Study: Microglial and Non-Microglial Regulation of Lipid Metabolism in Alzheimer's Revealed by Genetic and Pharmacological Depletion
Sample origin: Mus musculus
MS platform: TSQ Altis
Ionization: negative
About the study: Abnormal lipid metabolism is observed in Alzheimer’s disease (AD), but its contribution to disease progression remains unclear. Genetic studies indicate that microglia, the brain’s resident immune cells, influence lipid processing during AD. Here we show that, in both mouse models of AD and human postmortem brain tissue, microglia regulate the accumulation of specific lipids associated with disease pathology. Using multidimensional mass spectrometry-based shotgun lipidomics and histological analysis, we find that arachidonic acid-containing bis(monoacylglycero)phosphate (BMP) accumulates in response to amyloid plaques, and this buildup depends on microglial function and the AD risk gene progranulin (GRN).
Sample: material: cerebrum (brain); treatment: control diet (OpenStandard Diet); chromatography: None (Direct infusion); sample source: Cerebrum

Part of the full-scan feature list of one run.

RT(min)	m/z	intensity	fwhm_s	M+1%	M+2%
0.05	764.0	1.0e5	4	-	-
0.05	763.1	6.3e4	6	-	-
0.05	664.3	6.2e4	11	-	-
0.07	689.3	8.6e4	6	-	-
0.07	957.1	6.8e4	5	-	-
0.08	830.1	6.5e4	7	-	-
0.08	741.3	5.9e4	7	-	-
0.09	723.6	9.2e4	15	-	-
0.09	769.2	7.5e4	12	-	-
0.09	815.5	6.6e4	4	-	-
0.09	920.1	6.6e4	10	-	-
0.09	859.4	6.1e4	9	-	-
0.09	962.8	3.9e4	6	-	-
0.11	766.2	9.5e4	5	-	-
0.11	796.8	7.7e4	5	-	-
0.11	833.8	6.5e4	6	-	-
0.11	986.9	5.7e4	10	88	-
0.12	740.9	8.1e4	6	-	-
0.12	876.7	7.0e4	9	-	-
0.12	722.8	7.0e4	10	-	-
0.12	662.3	6.7e4	14	-	-
0.12	875.7	6.4e4	14	-	-
0.12	908.0	6.0e4	10	-	-
0.13	707.6	6.7e4	13	-	-
0.13	953.9	6.3e4	9	-	-
0.13	874.2	6.2e4	8	-	-
0.13	952.9	5.1e4	17	-	-
0.13	952.0	5.0e4	6	-	-
0.15	683.4	1.1e5	6	-	-
0.15	665.7	9.8e4	12	-	-
0.15	802.3	8.3e4	4	-	-
0.15	881.9	8.1e4	6	-	-
0.15	656.4	7.8e4	16	-	-
0.15	949.1	7.6e4	10	-	-
0.15	865.3	6.5e4	14	-	-
0.15	932.4	6.0e4	18	-	-
0.15	819.9	5.1e4	11	-	-
0.16	609.4	9.8e4	19	-	-
0.16	688.4	9.2e4	42	-	-
0.16	862.6	8.6e4	9	-	-
0.16	848.8	8.1e4	17	-	-
0.16	660.5	8.1e4	13	-	-
0.16	844.2	7.8e4	4	-	-
0.16	674.1	7.6e4	6	-	-
0.16	859.8	7.4e4	6	-	-
0.16	996.0	6.7e4	5	-	-
0.16	719.4	6.5e4	14	-	-
0.16	779.9	6.4e4	7	-	-
0.16	867.0	5.7e4	9	-	-
0.17	922.5	8.9e4	6	69	-
0.17	735.2	7.1e4	10	-	-
0.17	893.8	6.8e4	8	-	-
0.17	724.7	6.6e4	12	-	-
0.17	968.8	6.6e4	12	-	-
0.17	642.1	6.4e4	9	-	-
0.17	974.0	6.2e4	8	-	-
0.17	655.1	5.7e4	5	-	-
0.17	967.8	5.2e4	17	-	-
0.17	879.1	4.6e4	6	-	-
0.17	947.3	4.5e4	14	-	-
0.17	939.0	3.6e4	23	-	-
0.19	674.8	9.3e4	10	-	-
0.19	854.2	7.5e4	14	-	-
0.19	639.3	7.4e4	9	-	-
0.19	973.5	7.2e4	18	-	-
0.19	830.6	6.9e4	26	-	-
0.19	643.5	6.7e4	6	-	-
0.19	981.0	6.7e4	6	-	-
0.19	765.1	6.6e4	6	-	-
0.19	979.8	5.7e4	4	-	-
0.19	947.9	5.7e4	18	-	-
0.19	907.1	5.6e4	16	-	-
0.19	930.1	4.9e4	12	-	-
0.19	959.8	4.8e4	9	-	-
0.19	955.0	4.5e4	6	-	-
0.19	787.5	4.2e4	4	-	-
0.20	615.0	9.8e4	6	-	-
0.20	801.9	7.9e4	26	-	-
0.20	823.3	7.2e4	14	-	-
0.20	903.5	6.8e4	30	-	-
0.20	855.0	6.6e4	21	-	-
0.20	803.4	6.4e4	10	-	-
0.20	910.0	6.2e4	6	-	-
0.20	961.5	5.9e4	9	-	-
0.20	895.5	5.8e4	9	-	-
0.20	921.2	5.5e4	16	-	-
0.20	618.4	4.4e4	5	-	-
0.20	918.0	4.3e4	8	-	-
0.21	827.7	6.9e4	6	-	-
0.21	987.4	6.8e4	8	-	-
0.21	831.1	6.8e4	13	-	-
0.21	765.8	6.2e4	9	-	-
0.21	996.9	5.6e4	17	-	-
0.21	668.8	5.4e4	8	-	-
0.21	939.7	5.3e4	18	-	-
0.21	905.3	3.9e4	10	-	-
0.21	837.9	3.8e4	7	-	-
0.23	710.6	8.7e4	17	-	-
0.23	933.3	7.4e4	4	-	-
0.23	914.6	6.7e4	14	87	-
